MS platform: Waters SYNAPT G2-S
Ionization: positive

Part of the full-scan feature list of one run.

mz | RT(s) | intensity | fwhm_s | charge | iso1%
718.500 | 609 | 5.8e3 | 8 | - | -
756.632 | 609 | 5.8e3 | 10 | - | -
715.494 | 609 | 4.9e3 | 12 | - | -
489.053 | 609 | 4.5e3 | 8 | - | -
282.051 | 609 | 4.5e3 | 15 | - | -
548.474 | 609 | 3.7e3 | 5 | - | -
394.440 | 609 | 3.4e3 | 6 | - | -
430.440 | 609 | 2.6e3 | 7 | - | -
601.516 | 610 | 8.3e3 | 9 | - | -
589.515 | 610 | 7.1e3 | 7 | - | -
774.585 | 610 | 6.4e3 | 8 | - | -
675.199 | 610 | 6.1e3 | 25 | - | -
979.772 | 610 | 5.6e3 | 6 | - | -
707.599 | 610 | 4.9e3 | 9 | - | -
600.516 | 610 | 4.8e3 | 4 | - | -
428.423 | 610 | 4.4e3 | 6 | - | -
397.294 | 610 | 4.2e3 | 7 | - | -
221.085 | 610 | 3.9e3 | 11 | - | -
770.646 | 610 | 3.8e3 | 7 | - | -
325.274 | 610 | 3.8e3 | 7 | - | -
805.596 | 610 | 3.7e3 | 9 | - | -
635.460 | 610 | 3.7e3 | 10 | - | -
266.999 | 610 | 3.6e3 | 13 | - | -
179.035 | 610 | 2.5e3 | 14 | - | -
743.524 | 611 | 8.8e3 | 9 | - | -
430.087 | 611 | 7.5e3 | 14 | - | -
666.558 | 611 | 6.7e3 | 4 | - | -
724.605 | 611 | 6.7e3 | 11 | 1 | 74
553.508 | 611 | 6.1e3 | 10 | - | -
721.600 | 611 | 5.4e3 | 8 | - | -
707.581 | 611 | 5.3e3 | 5 | - | -
537.531 | 611 | 5.2e3 | 10 | - | -
431.084 | 611 | 5.0e3 | 10 | - | -
355.284 | 611 | 4.7e3 | 17 | - | -
511.396 | 611 | 4.6e3 | 9 | - | -
539.492 | 611 | 4.4e3 | 7 | - | -
645.476 | 611 | 4.1e3 | 8 | - | -
654.560 | 611 | 3.9e3 | 5 | - | -
758.554 | 611 | 3.7e3 | 12 | - | -
283.049 | 611 | 2.7e3 | 10 | - | -
425.324 | 612 | 8.9e3 | 9 | 1 | 36
591.532 | 612 | 8.7e3 | 7 | 1 | 46
565.563 | 612 | 8.5e3 | 14 | 1 | 51
696.574 | 612 | 8.3e3 | 9 | - | -
659.494 | 612 | 8.0e3 | 5 | - | -
635.495 | 612 | 7.4e3 | 10 | - | -
710.591 | 612 | 7.1e3 | 5 | 1 | 58
629.550 | 612 | 6.8e3 | 8 | - | -
439.340 | 612 | 5.5e3 | 15 | - | -
961.699 | 612 | 5.4e3 | 12 | - | -
757.536 | 612 | 4.9e3 | 6 | - | -
784.662 | 612 | 4.3e3 | 10 | - | -
332.306 | 612 | 4.1e3 | 9 | - | -
619.518 | 612 | 3.7e3 | 13 | - | -
897.656 | 612 | 3.5e3 | 4 | - | -
652.584 | 613 | 8.2e3 | 9 | 1 | 54
975.733 | 613 | 7.9e3 | 9 | - | -
785.569 | 613 | 6.6e3 | 5 | - | -
771.556 | 613 | 6.3e3 | 11 | - | -
422.470 | 613 | 6.0e3 | 8 | - | -
811.592 | 613 | 5.6e3 | 5 | 1 | 55
738.616 | 613 | 5.6e3 | 8 | - | -
801.605 | 613 | 5.5e3 | 5 | - | -
799.584 | 613 | 5.3e3 | 4 | - | -
621.484 | 613 | 4.6e3 | 9 | - | -
684.647 | 613 | 3.9e3 | 9 | - | -
973.719 | 613 | 3.8e3 | 5 | - | -
503.106 | 614 | 7.3e3 | 17 | - | -
978.727 | 614 | 7.0e3 | 13 | - | -
273.258 | 614 | 6.6e3 | 10 | - | -
453.355 | 614 | 6.5e3 | 34 | - | -
735.622 | 614 | 6.1e3 | 6 | - | -
626.568 | 614 | 6.1e3 | 9 | - | -
415.035 | 614 | 6.1e3 | 20 | - | -
718.524 | 614 | 5.6e3 | 12 | - | -
839.619 | 614 | 5.5e3 | 7 | - | -
207.032 | 614 | 3.4e3 | 6 | - | -
976.716 | 615 | 6.1e3 | 8 | - | -
631.557 | 615 | 5.7e3 | 11 | - | -
752.636 | 615 | 5.6e3 | 5 | - | -
967.719 | 615 | 4.9e3 | 13 | - | -
703.524 | 616 | 6.8e3 | 7 | - | -
593.594 | 616 | 6.7e3 | 24 | - | -
593.549 | 616 | 6.4e3 | 13 | - | -
648.626 | 616 | 4.7e3 | 13 | - | -
754.652 | 616 | 4.6e3 | 6 | - | -
178.123 | 616 | 4.3e3 | 10 | - | -
962.712 | 616 | 4.3e3 | 13 | - | -
815.608 | 617 | 8.7e3 | 9 | - | -
383.316 | 617 | 8.2e3 | 15 | - | -
636.593 | 617 | 7.2e3 | 15 | - | -
977.722 | 617 | 6.0e3 | 13 | - | -
505.496 | 617 | 5.4e3 | 8 | - | -
467.371 | 617 | 5.2e3 | 39 | - | -
531.511 | 617 | 5.1e3 | 7 | - | -
722.626 | 617 | 4.7e3 | 9 | - | -
488.357 | 617 | 3.7e3 | 35 | - | -
835.604 | 618 | 8.4e3 | 7 | - | -
788.589 | 618 | 7.2e3 | 10 | - | -
682.592 | 618 | 6.5e3 | 12 | - | -
